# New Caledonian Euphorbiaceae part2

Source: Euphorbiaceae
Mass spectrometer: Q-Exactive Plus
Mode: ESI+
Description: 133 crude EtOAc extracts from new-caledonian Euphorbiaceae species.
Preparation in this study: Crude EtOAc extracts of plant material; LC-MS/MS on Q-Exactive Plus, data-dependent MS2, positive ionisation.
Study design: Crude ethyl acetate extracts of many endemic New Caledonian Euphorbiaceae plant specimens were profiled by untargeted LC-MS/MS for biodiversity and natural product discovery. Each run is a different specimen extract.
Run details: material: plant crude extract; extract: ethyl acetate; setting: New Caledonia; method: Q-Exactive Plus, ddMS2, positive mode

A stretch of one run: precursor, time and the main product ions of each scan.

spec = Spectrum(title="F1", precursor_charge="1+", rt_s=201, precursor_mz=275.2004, mz=[55.0550, 67.0549, 69.0705, 79.0548, 81.0704, 83.0861, 91.0547, 93.0702, 95.0860, 105.0702, 107.0859, 109.0652, 109.1015, 117.0703, 119.0857, 121.1014, 131.0857, 133.1013, 145.1012, 147.1169, 149.0959, 159.1169, 161.1326, 163.1118, 173.1328, 188.0787, 257.1907, 275.2006], intensity=[21, 28, 24, 22, 40, 13, 43, 29, 30, 79, 34, 11, 18, 12, 66, 23, 29, 100, 28, 67, 16, 21, 15, 15, 15, 13, 11, 82])

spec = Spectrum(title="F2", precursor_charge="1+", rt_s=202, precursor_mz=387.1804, mz=[129.0699, 131.0853, 136.0519, 137.0598, 150.0675, 151.0754, 157.0649, 161.0594, 161.0963, 163.0753, 165.0910, 167.0705, 174.0676, 175.0753, 179.0339, 189.0909, 207.0293, 207.0809, 235.0750, 236.0816, 236.1193, 239.1066, 264.1152, 267.1019, 267.1378, 281.1164, 284.1056, 299.1272], intensity=[15, 9, 17, 30, 12, 100, 43, 24, 11, 17, 75, 11, 10, 11, 11, 66, 17, 5, 10, 10, 12, 18, 10, 22, 51, 21, 10, 29])

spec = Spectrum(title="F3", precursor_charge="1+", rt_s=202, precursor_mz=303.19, mz=[157.1014, 158.1046, 271.1686, 272.1725, 273.1754, 303.1861], intensity=[6, 11, 8, 100, 21, 41])

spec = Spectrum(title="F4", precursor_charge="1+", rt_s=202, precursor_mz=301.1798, mz=[157.1012, 161.0963, 271.1692, 272.1724, 301.1797], intensity=[8, 5, 69, 5, 100])

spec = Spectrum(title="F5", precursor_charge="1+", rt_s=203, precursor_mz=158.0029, mz=[55.9351, 74.9381, 78.9975, 90.9481, 97.0079, 106.9922, 115.9642, 117.9596, 125.0026, 128.9508, 135.9453, 146.9613, 153.9556], intensity=[20, 4, 19, 5, 32, 97, 11, 5, 100, 26, 13, 8, 4])

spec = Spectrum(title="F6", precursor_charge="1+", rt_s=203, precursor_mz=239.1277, mz=[93.0702, 105.0701, 107.0859, 121.0651, 133.1012, 135.1167, 151.1118, 161.0959, 179.1064, 180.1097, 235.0755], intensity=[25, 7, 43, 12, 59, 34, 6, 53, 100, 4, 7])

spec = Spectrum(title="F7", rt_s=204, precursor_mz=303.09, mz=[107.0494, 135.0440, 163.0388, 167.0338, 181.0494, 209.0444, 229.0857, 230.0894, 257.0806, 272.1723, 285.0754], intensity=[64, 7, 72, 89, 11, 4, 100, 7, 29, 6, 6])

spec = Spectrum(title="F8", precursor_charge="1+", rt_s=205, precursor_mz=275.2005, mz=[55.0549, 67.0549, 69.0704, 79.0547, 81.0703, 83.0861, 91.0546, 93.0702, 95.0858, 105.0702, 107.0494, 107.0858, 109.1016, 119.0857, 121.1015, 131.0856, 133.1012, 135.0804, 135.1167, 145.1010, 147.1168, 149.0957, 159.1166, 161.1323, 163.1117, 173.1326, 257.1894, 275.2003], intensity=[18, 25, 20, 28, 47, 17, 45, 42, 35, 73, 12, 38, 19, 82, 24, 30, 88, 12, 17, 38, 76, 20, 30, 22, 14, 15, 16, 100])

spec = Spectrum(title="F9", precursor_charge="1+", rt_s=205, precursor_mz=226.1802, mz=[55.0549, 57.0706, 67.0549, 69.0705, 71.0862, 79.0547, 81.0704, 83.0860, 93.0703, 95.0860, 97.0652, 97.1016, 100.0759, 107.0859, 109.1013, 110.0965, 111.0808, 114.0916, 121.1013, 124.1121, 125.0960, 131.0852, 138.1274, 163.1479, 173.1323, 180.1746, 181.1584, 226.1795], intensity=[22, 23, 25, 32, 12, 11, 72, 85, 27, 61, 17, 51, 15, 43, 13, 13, 16, 14, 44, 20, 11, 11, 13, 58, 10, 100, 17, 36])

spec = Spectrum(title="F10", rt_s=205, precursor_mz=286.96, mz=[63.0003, 64.9973, 98.9845, 124.9998, 160.9764, 162.9732, 163.0391, 164.0421, 224.9656, 230.0892], intensity=[78, 38, 100, 41, 34, 20, 10, 13, 9, 24])

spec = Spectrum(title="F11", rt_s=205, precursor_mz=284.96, mz=[63.0003, 98.9845, 125.0000, 160.9763, 163.0389, 167.0338, 171.0804, 201.0912, 211.0749, 222.9693, 229.0858, 230.0885, 257.0799, 267.1373], intensity=[52, 38, 18, 23, 68, 7, 4, 16, 4, 6, 100, 5, 6, 8])

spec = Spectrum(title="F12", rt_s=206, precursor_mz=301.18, mz=[62.0190, 64.9432, 83.0495, 119.0854, 121.0648, 133.1011, 135.0804, 145.1006, 147.0807, 155.0849, 157.1009, 159.0800, 161.0963, 173.0959, 185.0958, 187.0748, 187.1115, 199.1123, 201.1282, 213.1288, 237.1276, 241.1589, 255.1378, 271.1688, 272.1724, 283.1693, 301.1795], intensity=[2, 2, 1, 1, 1, 1, 2, 1, 1, 1, 2, 1, 3, 1, 1, 2, 2, 1, 1, 1, 1, 1, 2, 12, 2, 2, 100])

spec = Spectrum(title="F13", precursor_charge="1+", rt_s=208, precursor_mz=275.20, mz=[55.0548, 63.9439, 67.0548, 69.0704, 79.0548, 81.0703, 83.0860, 91.0546, 93.0703, 95.0858, 105.0702, 107.0858, 109.1014, 117.0700, 119.0855, 121.1011, 131.0855, 133.1011, 135.0805, 145.1012, 147.1166, 149.0961, 159.1167, 161.0960, 161.1321, 187.0751, 257.1890, 275.2001], intensity=[26, 52, 27, 26, 27, 39, 15, 47, 41, 35, 88, 34, 17, 17, 92, 26, 27, 94, 15, 29, 86, 13, 28, 13, 22, 12, 17, 100])

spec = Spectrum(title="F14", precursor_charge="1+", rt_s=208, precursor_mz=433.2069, mz=[55.0549, 83.0496, 111.0443, 127.0753, 129.0547, 155.0701, 156.0734, 173.0807, 217.1068], intensity=[6, 10, 24, 6, 4, 100, 5, 20, 8])

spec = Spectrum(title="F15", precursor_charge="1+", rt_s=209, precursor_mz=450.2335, mz=[63.9415, 83.0495, 111.0442, 155.0701, 156.0732, 173.0807, 217.1069, 389.1807, 433.2039], intensity=[12, 5, 14, 100, 4, 25, 16, 4, 6])

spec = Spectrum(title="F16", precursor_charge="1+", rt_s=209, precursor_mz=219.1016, mz=[93.0704, 105.0700, 129.0698, 131.0854, 134.9560, 141.0697, 145.1010, 150.9508, 157.0110, 157.0646, 158.0716, 159.0066, 159.0804, 159.1167, 161.0961, 161.1323, 169.0641, 170.0721, 174.0674, 175.0760, 186.0678, 189.0908, 190.0943, 191.1070, 192.9625, 201.0909, 201.1635, 219.1012], intensity=[6, 6, 15, 29, 14, 14, 8, 10, 9, 26, 5, 14, 33, 8, 6, 6, 12, 6, 43, 10, 13, 100, 10, 6, 10, 41, 8, 42])

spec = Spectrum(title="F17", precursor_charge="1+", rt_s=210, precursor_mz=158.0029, mz=[55.9350, 74.9380, 78.9975, 90.9480, 97.0079, 106.9921, 115.9642, 117.9595, 125.0025, 128.9507, 135.9452, 146.9611, 153.9556], intensity=[21, 4, 20, 5, 31, 99, 11, 6, 100, 24, 12, 7, 4])

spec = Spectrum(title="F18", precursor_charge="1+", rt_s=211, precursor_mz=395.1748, mz=[98.0966, 99.1000, 182.1538, 311.1165], intensity=[100, 5, 16, 52])

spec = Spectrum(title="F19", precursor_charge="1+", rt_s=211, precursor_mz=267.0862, mz=[188.0465, 191.0334, 205.0489, 206.0570, 216.0414, 219.0285, 221.0442, 223.0598, 237.0389, 238.0419, 251.0545, 252.0623, 267.0858], intensity=[9, 7, 4, 15, 6, 31, 13, 16, 100, 6, 7, 39, 93])

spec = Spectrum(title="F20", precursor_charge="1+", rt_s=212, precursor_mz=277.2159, mz=[55.0186, 55.0549, 67.0548, 69.0705, 71.0861, 79.0547, 81.0704, 83.0860, 91.0546, 93.0703, 95.0858, 97.0651, 99.0808, 105.0701, 107.0858, 109.1015, 111.0806, 119.0857, 121.1013, 133.1012, 135.1168, 147.1167, 149.1324, 151.1117, 161.1325, 163.1115, 165.1275, 277.2159], intensity=[17, 23, 57, 31, 34, 53, 74, 26, 20, 100, 52, 20, 22, 26, 66, 29, 32, 30, 46, 33, 46, 28, 28, 18, 20, 21, 20, 50])

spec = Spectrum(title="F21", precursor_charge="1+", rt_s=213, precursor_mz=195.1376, mz=[55.0549, 67.0548, 69.0704, 79.0547, 81.0340, 81.0704, 83.0497, 83.0860, 90.9481, 91.0546, 93.0703, 95.0859, 97.0651, 107.0858, 117.0702, 118.9250, 121.0650, 121.1013, 131.0856, 133.1012, 135.1168, 136.9354, 149.1325, 159.1166, 166.9953, 177.1272, 185.0057, 195.1377], intensity=[11, 48, 18, 27, 19, 100, 12, 14, 13, 33, 71, 40, 13, 28, 16, 22, 10, 13, 15, 45, 58, 10, 25, 24, 21, 19, 13, 27])

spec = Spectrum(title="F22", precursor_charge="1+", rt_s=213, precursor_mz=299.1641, mz=[65.9152, 95.0860, 131.0857, 155.0854, 157.1005, 171.1167, 185.0964, 225.1638, 253.1587, 255.1743, 256.1774, 299.1641], intensity=[1, 1, 2, 2, 3, 2, 4, 2, 2, 24, 3, 100])

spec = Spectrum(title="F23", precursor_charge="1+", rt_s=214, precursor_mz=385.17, mz=[67.0548, 90.9482, 165.0363, 181.0494, 187.0050, 201.0375, 211.0416, 225.0209, 227.0357, 229.0521, 231.0647, 237.0569, 239.0726, 241.0522, 243.0309, 245.0469, 246.0501, 249.0569, 255.0671, 257.0834, 265.0515, 267.0675, 273.0417, 275.0574, 283.0631, 285.0786, 349.1457, 367.1563], intensity=[7, 6, 7, 11, 6, 9, 6, 7, 14, 42, 9, 9, 6, 11, 15, 100, 6, 12, 11, 17, 12, 77, 6, 8, 6, 33, 28, 7])

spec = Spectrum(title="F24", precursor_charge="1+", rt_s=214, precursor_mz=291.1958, mz=[55.0549, 67.0548, 69.0704, 79.0549, 81.0704, 91.0546, 93.0703, 95.0860, 97.1018, 105.0703, 107.0858, 109.1016, 119.0856, 121.0650, 121.1014, 123.0808, 131.0855, 133.1011, 135.0803, 137.0962, 145.1013, 147.0806, 149.0961, 161.0960, 163.1125, 245.1901, 273.1848, 291.1962], intensity=[52, 63, 34, 46, 70, 39, 64, 65, 34, 77, 56, 60, 100, 34, 39, 77, 39, 59, 40, 63, 53, 49, 54, 60, 35, 40, 90, 63])

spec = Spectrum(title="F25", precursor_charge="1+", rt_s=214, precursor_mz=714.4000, mz=[227.0369, 229.0531, 245.0470, 257.0832, 259.0642, 266.0587, 267.0677, 268.0711, 271.0637, 273.0413, 275.0567, 284.0691, 285.0784, 332.1432, 348.1486, 349.1459, 350.1498, 367.1566], intensity=[10, 6, 84, 11, 4, 11, 100, 4, 7, 6, 6, 7, 34, 5, 5, 68, 6, 38])

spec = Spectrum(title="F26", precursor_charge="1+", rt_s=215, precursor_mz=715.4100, mz=[227.0364, 229.0523, 245.0472, 246.0512, 257.0836, 266.0589, 267.0679, 268.0708, 271.0633, 273.0420, 275.0568, 285.0783, 331.1360, 349.1463, 350.1497, 367.1568, 368.1596], intensity=[8, 7, 89, 7, 10, 7, 100, 13, 6, 6, 7, 36, 5, 58, 12, 30, 6])

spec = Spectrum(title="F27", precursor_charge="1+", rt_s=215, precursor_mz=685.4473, mz=[233.0966, 253.1281, 255.1165, 259.1117, 273.1273, 319.1900, 335.2078, 336.2108, 337.1951, 353.2192, 354.2210, 355.2064, 356.2081, 369.1845, 377.1900, 391.2051, 393.2210, 405.2213, 409.2173, 431.2359, 449.2451, 455.2745, 473.2823, 491.2950, 513.3151, 531.3281, 595.3940, 613.4020], intensity=[6, 7, 16, 8, 38, 6, 6, 14, 52, 8, 16, 100, 7, 28, 8, 25, 10, 7, 20, 11, 6, 6, 17, 24, 18, 11, 16, 9])

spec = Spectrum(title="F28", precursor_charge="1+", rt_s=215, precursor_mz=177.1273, mz=[67.0548, 69.0703, 79.0547, 81.0339, 81.0703, 91.0546, 93.0702, 95.0495, 95.0860, 97.0652, 103.0544, 105.0701, 107.0858, 109.0650, 117.0700, 119.0496, 119.0853, 121.0647, 121.1015, 128.9507, 131.0855, 133.1012, 135.0808, 135.1168, 149.0598, 149.1323, 159.1168, 177.1272], intensity=[9, 3, 11, 3, 18, 10, 25, 5, 5, 6, 3, 6, 10, 3, 14, 3, 4, 4, 7, 5, 15, 24, 6, 9, 4, 12, 33, 100])

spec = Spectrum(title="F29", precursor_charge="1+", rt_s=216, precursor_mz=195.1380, mz=[55.0549, 67.0548, 69.0705, 79.0547, 81.0340, 81.0704, 83.0495, 83.0859, 90.9482, 91.0546, 93.0703, 95.0859, 97.0651, 105.0703, 107.0857, 117.0701, 118.9250, 121.0649, 121.1013, 131.0857, 133.1012, 135.1168, 149.1323, 159.1167, 166.9949, 177.1272, 185.0060, 195.1378], intensity=[11, 47, 16, 26, 19, 100, 10, 12, 9, 29, 59, 43, 13, 10, 29, 16, 18, 9, 11, 15, 50, 57, 22, 27, 19, 17, 10, 22])

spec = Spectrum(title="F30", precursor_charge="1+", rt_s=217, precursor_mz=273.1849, mz=[69.0704, 83.0859, 95.0858, 97.1014, 105.0702, 119.0856, 121.0650, 121.1012, 131.0855, 132.0892, 133.1013, 143.0855, 145.1010, 147.0805, 157.1011, 158.1043, 159.1163, 161.0957, 171.1167, 173.0957, 185.0956, 185.1327, 187.0754, 227.1787, 255.1741, 256.1772, 273.1847], intensity=[1, 1, 1, 1, 1, 2, 1, 1, 17, 1, 1, 2, 3, 1, 15, 1, 1, 1, 4, 1, 1, 1, 2, 2, 9, 1, 100])

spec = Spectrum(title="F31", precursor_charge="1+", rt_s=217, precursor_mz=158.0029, mz=[55.9351, 74.9381, 78.9975, 90.9480, 97.0079, 106.9922, 115.9642, 117.9596, 125.0026, 128.9508, 135.9453, 146.9612], intensity=[21, 5, 20, 4, 32, 97, 13, 6, 100, 25, 11, 7])

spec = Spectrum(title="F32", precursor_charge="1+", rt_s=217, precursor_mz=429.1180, mz=[103.0546, 118.0415, 131.0493, 132.0572, 148.0517, 149.0233, 160.0520, 161.0596, 163.0752, 167.0703, 173.0596, 176.0467, 177.0540, 178.0625, 179.0336, 191.0701, 192.0777, 369.0967], intensity=[10, 5, 32, 8, 4, 6, 8, 10, 5, 5, 7, 11, 7, 11, 25, 100, 37, 5])

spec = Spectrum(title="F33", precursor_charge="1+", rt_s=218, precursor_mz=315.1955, mz=[69.0705, 83.0495, 95.0859, 107.0860, 119.0857, 133.1008, 157.1009, 159.1171, 171.1166, 183.1172, 185.1325, 195.1166, 197.1325, 199.1116, 209.1323, 211.1122, 211.1474, 213.0911, 225.1635, 227.1433, 227.1783, 237.1627, 239.1423, 251.1789, 255.1747, 269.1892, 279.1740, 297.1845], intensity=[15, 15, 25, 20, 12, 13, 15, 11, 57, 13, 28, 13, 17, 14, 36, 13, 24, 12, 12, 12, 14, 11, 12, 28, 13, 19, 12, 100])

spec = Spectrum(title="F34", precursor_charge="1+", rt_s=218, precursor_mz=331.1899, mz=[67.0549, 81.0703, 95.0861, 107.0857, 109.1014, 125.0963, 133.0287, 135.0803, 137.0597, 137.0962, 163.0753, 163.1117, 164.0787, 177.0912, 295.1679, 313.1804, 331.1878], intensity=[5, 5, 4, 4, 22, 17, 5, 16, 21, 5, 100, 10, 5, 25, 6, 5, 11])

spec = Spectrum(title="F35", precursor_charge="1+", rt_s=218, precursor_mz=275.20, mz=[55.0549, 67.0549, 69.0704, 79.0547, 81.0703, 83.0858, 91.0546, 93.0702, 95.0857, 105.0701, 107.0858, 109.1014, 119.0856, 120.0892, 121.1012, 131.0855, 132.0888, 133.1011, 145.1009, 147.1169, 149.0959, 157.1012, 158.1045, 159.1167, 161.0962, 162.0994, 187.1116, 256.1773], intensity=[23, 33, 26, 21, 46, 19, 44, 38, 32, 80, 40, 21, 100, 24, 31, 97, 43, 94, 48, 56, 24, 28, 32, 37, 20, 17, 77, 71])

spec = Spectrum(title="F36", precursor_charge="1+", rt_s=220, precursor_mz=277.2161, mz=[55.0548, 57.0705, 67.0547, 69.0704, 71.0860, 79.0548, 81.0702, 83.0859, 91.0544, 93.0702, 95.0860, 105.0698, 107.0859, 109.1013, 119.0858, 120.0891, 121.1012, 131.0858, 133.1012, 134.1047, 135.1167, 145.1010, 147.0802, 147.1162, 149.1326, 161.1320, 185.1330, 277.2155], intensity=[26, 10, 51, 29, 19, 43, 72, 23, 30, 100, 50, 39, 62, 21, 29, 10, 43, 10, 46, 18, 35, 22, 10, 33, 32, 19, 10, 51])

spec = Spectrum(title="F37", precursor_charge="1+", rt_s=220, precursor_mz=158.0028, mz=[55.9350, 74.9380, 78.9975, 90.9480, 97.0079, 106.9921, 115.9641, 117.9595, 125.0025, 128.9507, 135.9451, 146.9612], intensity=[20, 6, 19, 4, 31, 96, 15, 7, 100, 23, 11, 6])

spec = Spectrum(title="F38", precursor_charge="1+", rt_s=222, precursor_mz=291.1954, mz=[55.0549, 67.0548, 79.0546, 81.0703, 91.0544, 93.0702, 95.0859, 105.0701, 107.0493, 107.0859, 109.0650, 117.0699, 119.0856, 121.0648, 121.1013, 131.0856, 133.1011, 135.0805, 145.1012, 147.0802, 147.1171, 149.0960, 157.1010, 161.0960, 163.1115, 245.1910, 273.1841, 291.1953], intensity=[34, 40, 40, 53, 34, 48, 32, 41, 24, 53, 54, 34, 59, 25, 41, 51, 53, 100, 58, 45, 30, 53, 33, 63, 34, 41, 57, 40])

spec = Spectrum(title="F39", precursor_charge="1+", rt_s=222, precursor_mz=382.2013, mz=[86.0606, 119.0856, 131.0856, 155.0854, 183.0802, 196.1117, 197.0962, 212.1066, 224.1064, 225.1635, 236.1073, 242.1174, 248.1066, 248.1435, 253.1583, 255.1736, 266.1170, 282.1487, 288.1739, 290.1544, 290.1898, 299.1637, 300.1719, 306.1852, 309.1835, 318.1850, 336.1954, 337.1987], intensity=[11, 61, 5, 36, 6, 7, 5, 8, 16, 20, 8, 22, 18, 5, 56, 5, 35, 31, 14, 5, 11, 20, 6, 20, 7, 24, 100, 10])

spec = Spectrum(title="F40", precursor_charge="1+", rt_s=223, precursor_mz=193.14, mz=[72.0449, 100.0760, 119.0493, 120.0525, 193.1416], intensity=[4, 7, 100, 16, 10])

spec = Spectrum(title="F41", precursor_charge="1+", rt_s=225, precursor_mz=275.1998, mz=[55.0548, 67.0549, 69.0702, 79.0547, 81.0704, 91.0548, 93.0703, 95.0858, 105.0702, 107.0857, 109.0648, 109.1012, 117.0700, 119.0858, 121.1013, 131.0855, 133.1012, 135.1170, 145.1012, 147.1169, 149.0958, 159.1167, 161.1330, 163.1116, 173.1325, 239.1801, 257.1900, 275.2009], intensity=[21, 24, 18, 26, 37, 40, 31, 34, 69, 23, 7, 13, 11, 65, 19, 22, 83, 12, 31, 54, 18, 22, 22, 12, 13, 11, 7, 100])

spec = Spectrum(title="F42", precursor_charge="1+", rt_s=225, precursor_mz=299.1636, mz=[69.0706, 78.9746, 81.0706, 95.0857, 106.8947, 109.1005, 114.1139, 145.1015, 147.0797, 155.0849, 157.1009, 169.1018, 171.0797, 171.1165, 173.0959, 183.1159, 185.0959, 201.0916, 211.1106, 213.1276, 223.1478, 225.1269, 225.1633, 253.1220, 253.1595, 255.1746, 299.1638], intensity=[2, 1, 1, 1, 1, 1, 1, 1, 1, 1, 2, 1, 1, 1, 1, 2, 6, 4, 1, 2, 1, 1, 2, 4, 3, 25, 100])

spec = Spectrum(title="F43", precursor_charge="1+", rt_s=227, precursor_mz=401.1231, mz=[105.0701, 107.0494, 121.0650, 133.0647, 135.0804, 151.0388, 161.0594, 163.0753, 167.0702, 177.0546, 179.0338, 193.0858, 194.0937, 195.1012, 207.0287, 208.0320, 209.0441, 233.0443], intensity=[5, 5, 7, 6, 4, 5, 5, 17, 11, 11, 53, 10, 45, 10, 100, 4, 7, 11])

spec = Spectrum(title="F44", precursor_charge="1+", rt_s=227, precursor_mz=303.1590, mz=[119.0858, 129.0699, 143.0851, 157.1014, 163.0751, 171.1165, 173.0598, 173.1323, 195.1169, 197.1323, 199.1480, 211.1479, 215.1428, 216.1463, 217.1585, 219.0901, 229.1587, 233.1540, 237.1013, 239.1428, 243.1377, 257.1533, 258.1574, 259.1693, 261.1483, 303.1588], intensity=[10, 50, 6, 6, 8, 6, 6, 5, 6, 24, 7, 4, 75, 6, 27, 12, 14, 7, 6, 15, 8, 100, 7, 8, 32, 51])

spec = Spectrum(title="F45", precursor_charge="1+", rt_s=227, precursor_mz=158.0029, mz=[55.9351, 74.9382, 78.9975, 97.0080, 106.9923, 115.9643, 117.9597, 125.0027, 128.9509, 135.9454, 146.9613], intensity=[20, 6, 21, 30, 100, 15, 7, 98, 24, 12, 6])

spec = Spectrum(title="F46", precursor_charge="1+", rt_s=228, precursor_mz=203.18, mz=[55.0548, 57.0340, 57.0706, 58.0739, 67.0547, 69.0704, 81.0704, 84.9601, 91.0545, 93.0704, 95.0859, 105.0701, 107.0858, 109.1014, 119.0857, 121.1013, 123.1169, 128.1150, 133.1012, 135.1172, 147.1168, 148.1207, 161.1323, 162.9737, 175.1484, 180.9843, 203.1793], intensity=[3, 5, 18, 9, 6, 7, 21, 23, 4, 13, 63, 19, 41, 38, 17, 17, 6, 4, 26, 3, 50, 3, 17, 5, 9, 5, 100])

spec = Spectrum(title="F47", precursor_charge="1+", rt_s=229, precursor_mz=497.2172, mz=[131.0491, 132.0571, 133.0645, 160.0516, 161.0596, 162.0634, 167.0697, 177.0548, 179.0701, 180.0778, 191.0702, 192.0780, 193.0825, 313.1434, 325.1423, 419.1840, 429.1687, 432.1553, 447.1797, 448.1844, 479.2043], intensity=[15, 29, 8, 26, 99, 7, 6, 5, 5, 7, 46, 59, 5, 8, 7, 5, 7, 10, 100, 22, 6])

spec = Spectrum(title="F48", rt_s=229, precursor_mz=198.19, mz=[165.0545, 166.0579], intensity=[100, 30])

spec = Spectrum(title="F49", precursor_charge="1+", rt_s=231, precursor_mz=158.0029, mz=[55.9351, 74.9381, 78.9975, 90.9481, 97.0079, 106.9922, 115.9642, 117.9596, 125.0025, 128.9507, 135.9452, 146.9612], intensity=[19, 5, 19, 5, 30, 100, 15, 8, 99, 24, 11, 5])

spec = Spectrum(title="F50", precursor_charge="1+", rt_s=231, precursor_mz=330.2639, mz=[57.0706, 60.0450, 67.0549, 71.0861, 80.0499, 81.0703, 93.0705, 95.0858, 120.0808, 121.0648, 123.1170, 138.0913, 141.1273, 154.1225, 156.1017, 172.1329, 271.1121, 294.2424, 312.2527, 330.2633], intensity=[20, 100, 8, 24, 6, 17, 5, 5, 15, 5, 7, 5, 37, 5, 11, 10, 5, 5, 7, 22])

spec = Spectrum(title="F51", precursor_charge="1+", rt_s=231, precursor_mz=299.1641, mz=[69.0340, 97.0652, 99.0445, 121.0649, 123.1168, 135.0804, 147.0803, 149.0959, 159.0806, 161.0960, 163.0752, 173.0959, 185.0957, 187.1113, 199.1113, 203.1063, 211.1117, 224.1193, 225.1271, 238.1352, 239.1427, 253.1579, 255.1375, 255.1732, 257.1534, 281.1539, 284.1400, 299.1640], intensity=[15, 12, 13, 100, 13, 33, 39, 24, 10, 54, 32, 18, 27, 10, 12, 12, 17, 11, 11, 10, 22, 18, 11, 12, 25, 21, 15, 90])
